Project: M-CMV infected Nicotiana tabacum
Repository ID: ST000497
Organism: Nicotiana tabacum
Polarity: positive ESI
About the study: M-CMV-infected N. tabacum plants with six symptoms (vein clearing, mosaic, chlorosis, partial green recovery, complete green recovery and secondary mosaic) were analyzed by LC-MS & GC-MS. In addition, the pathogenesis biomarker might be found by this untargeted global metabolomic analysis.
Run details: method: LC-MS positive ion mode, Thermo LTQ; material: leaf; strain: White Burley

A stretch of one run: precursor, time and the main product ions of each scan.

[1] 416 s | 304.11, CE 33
m/z (Th)	abundance
286.79	999
199.06	185

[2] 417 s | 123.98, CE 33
m/z (Th)	abundance
106.96	999
123.89	772
67.88	89
105.97	48

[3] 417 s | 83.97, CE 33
m/z (Th)	abundance
83.79	999
82.95	23

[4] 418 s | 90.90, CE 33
m/z (Th)	abundance
90.90	999
61.90	40
72.95	28
74.02	22
72.09	17

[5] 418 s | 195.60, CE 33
m/z (Th)	abundance
162.90	999
163.92	997
177.11	494
178.08	399
179.12	163
148.98	102
133.96	80
134.98	57
167.02	54
150.10	50

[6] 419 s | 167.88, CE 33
m/z (Th)	abundance
149.86	999
151.00	584
120.96	359
148.95	353
139.96	285
121.93	200
83.77	186
138.82	121
134.94	113
122.96	58

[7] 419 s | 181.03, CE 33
m/z (Th)	abundance
133.95	999
132.99	638
163.02	350
135.01	223
161.89	58
163.95	33

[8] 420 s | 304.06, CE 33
m/z (Th)	abundance
286.80	999
199.10	203
285.97	129

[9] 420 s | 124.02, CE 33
m/z (Th)	abundance
106.90	999
123.89	691
67.81	86
106.12	51

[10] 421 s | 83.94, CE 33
m/z (Th)	abundance
83.85	999

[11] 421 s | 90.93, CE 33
m/z (Th)	abundance
90.92	999
72.88	34
61.96	32
73.95	17
62.93	5

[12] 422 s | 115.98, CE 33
m/z (Th)	abundance
83.85	999
115.98	731
96.93	106
87.85	40
86.94	38

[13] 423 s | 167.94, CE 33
m/z (Th)	abundance
149.97	999
151.01	735
149.03	502
120.91	409
140.05	329
121.99	261
83.83	241
138.88	205
84.90	88
123.10	86

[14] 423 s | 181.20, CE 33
m/z (Th)	abundance
133.98	999
132.98	565
135.00	360
162.97	167
161.88	51
163.96	39
136.02	36

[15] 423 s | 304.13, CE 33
m/z (Th)	abundance
287.01	999
198.96	209
286.34	159

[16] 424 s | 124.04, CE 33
m/z (Th)	abundance
107.00	999
123.90	667
67.95	81

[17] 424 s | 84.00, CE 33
m/z (Th)	abundance
83.83	999
82.97	15

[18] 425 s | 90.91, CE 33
m/z (Th)	abundance
89.93	999
90.88	152

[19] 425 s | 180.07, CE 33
m/z (Th)	abundance
163.07	999
134.05	912
133.04	858
135.01	304
162.02	237
161.01	149
131.99	122
150.91	93
151.97	41
146.91	39

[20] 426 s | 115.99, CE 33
m/z (Th)	abundance
83.87	999
115.92	735
96.91	79
86.85	34
88.06	32

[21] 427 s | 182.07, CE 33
m/z (Th)	abundance
134.04	999
133.05	455
134.97	369
163.99	209
163.17	66
136.07	52
161.96	30

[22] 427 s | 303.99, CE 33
m/z (Th)	abundance
286.97	999
199.03	233
286.35	212

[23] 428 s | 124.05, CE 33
m/z (Th)	abundance
106.87	999
123.94	756
67.99	70

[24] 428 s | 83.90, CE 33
m/z (Th)	abundance
83.93	999

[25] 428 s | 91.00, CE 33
m/z (Th)	abundance
90.99	999
72.96	41
61.95	33

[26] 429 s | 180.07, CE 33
m/z (Th)	abundance
162.96	999
133.96	990
132.92	847
135.03	285
161.97	247
160.92	135
131.96	106
150.95	89
146.84	53
152.02	48

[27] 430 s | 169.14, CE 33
m/z (Th)	abundance
141.07	999
151.08	419
152.01	182
150.05	122
140.11	82
123.09	58
122.05	38

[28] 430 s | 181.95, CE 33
m/z (Th)	abundance
133.95	999
133.00	490
134.99	375
163.91	209
163.00	51
136.04	50
161.96	33

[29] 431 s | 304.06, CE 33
m/z (Th)	abundance
286.83	999
199.12	174
285.32	40

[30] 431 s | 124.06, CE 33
m/z (Th)	abundance
106.99	999
123.88	668
67.83	85

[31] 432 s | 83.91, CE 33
m/z (Th)	abundance
83.87	999

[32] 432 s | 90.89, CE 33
m/z (Th)	abundance
90.90	999
72.96	32

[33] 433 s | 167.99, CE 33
m/z (Th)	abundance
151.09	999
150.01	934
148.98	457
139.95	382
121.11	339
83.78	245
121.97	234
138.93	199
123.10	104
84.97	80

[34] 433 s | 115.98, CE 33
m/z (Th)	abundance
83.84	999
115.84	730
96.99	111
86.92	40
87.98	38
97.92	31

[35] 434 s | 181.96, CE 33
m/z (Th)	abundance
134.02	999
133.03	474
135.09	358
163.98	195
163.18	69
136.07	48

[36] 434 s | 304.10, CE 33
m/z (Th)	abundance
286.79	999
199.06	161

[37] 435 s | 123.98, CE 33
m/z (Th)	abundance
106.88	999
123.88	765
67.80	81

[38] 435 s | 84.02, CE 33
m/z (Th)	abundance
83.78	999
54.97	1

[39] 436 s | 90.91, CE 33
m/z (Th)	abundance
90.90	999
72.89	42
61.92	35

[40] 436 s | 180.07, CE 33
m/z (Th)	abundance
133.98	999
163.00	971
133.00	825
135.04	305
161.97	250
160.95	166
131.94	109
150.97	54
179.95	41
151.87	41

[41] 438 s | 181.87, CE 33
m/z (Th)	abundance
134.04	999
133.08	509
135.05	343
163.91	179
163.07	68
136.08	48
161.99	33

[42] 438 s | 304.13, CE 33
m/z (Th)	abundance
286.91	999
199.13	177
285.65	61

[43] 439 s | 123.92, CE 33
m/z (Th)	abundance
106.91	999
123.96	743
67.86	92
106.02	55

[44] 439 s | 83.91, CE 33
m/z (Th)	abundance
83.87	999

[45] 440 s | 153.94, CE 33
m/z (Th)	abundance
135.83	999
135.07	293
137.01	56
124.92	53
125.96	44
106.98	38
154.00	37

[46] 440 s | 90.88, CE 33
m/z (Th)	abundance
89.95	999
90.92	194

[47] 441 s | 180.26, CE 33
m/z (Th)	abundance
134.07	999
133.11	633
163.07	381
135.01	192
162.05	129
161.08	69
132.13	61

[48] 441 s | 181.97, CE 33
m/z (Th)	abundance
134.04	999
133.10	496
135.04	392
163.94	237
163.25	90
136.07	47

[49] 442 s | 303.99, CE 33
m/z (Th)	abundance
287.10	999
286.43	346
199.15	253
285.42	51

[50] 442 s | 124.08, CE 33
m/z (Th)	abundance
106.90	999
123.94	692
67.95	89

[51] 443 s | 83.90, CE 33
m/z (Th)	abundance
83.76	999
55.02	1

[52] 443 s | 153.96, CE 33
m/z (Th)	abundance
135.84	999
135.04	187
124.91	58
137.00	53
153.88	48
125.94	48
106.97	38

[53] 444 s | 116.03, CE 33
m/z (Th)	abundance
83.82	999
115.93	708
96.89	94
87.99	38
86.80	33

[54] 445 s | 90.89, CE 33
m/z (Th)	abundance
90.92	999
72.95	70

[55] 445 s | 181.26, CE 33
m/z (Th)	abundance
134.06	999
133.12	503
134.98	327
162.98	124
132.47	99
162.10	58
136.00	40
163.99	35

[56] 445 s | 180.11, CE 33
m/z (Th)	abundance
134.10	999
133.03	730
163.01	561
135.01	245
162.00	156
161.01	100
132.02	68
150.84	46
122.96	34

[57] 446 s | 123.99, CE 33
m/z (Th)	abundance
106.92	999
123.85	652
67.88	75
106.01	35

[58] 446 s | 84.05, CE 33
m/z (Th)	abundance
83.91	999

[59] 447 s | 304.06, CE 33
m/z (Th)	abundance
286.79	999
199.12	176
285.60	43

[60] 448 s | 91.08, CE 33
m/z (Th)	abundance
90.93	999
72.98	96
73.92	17
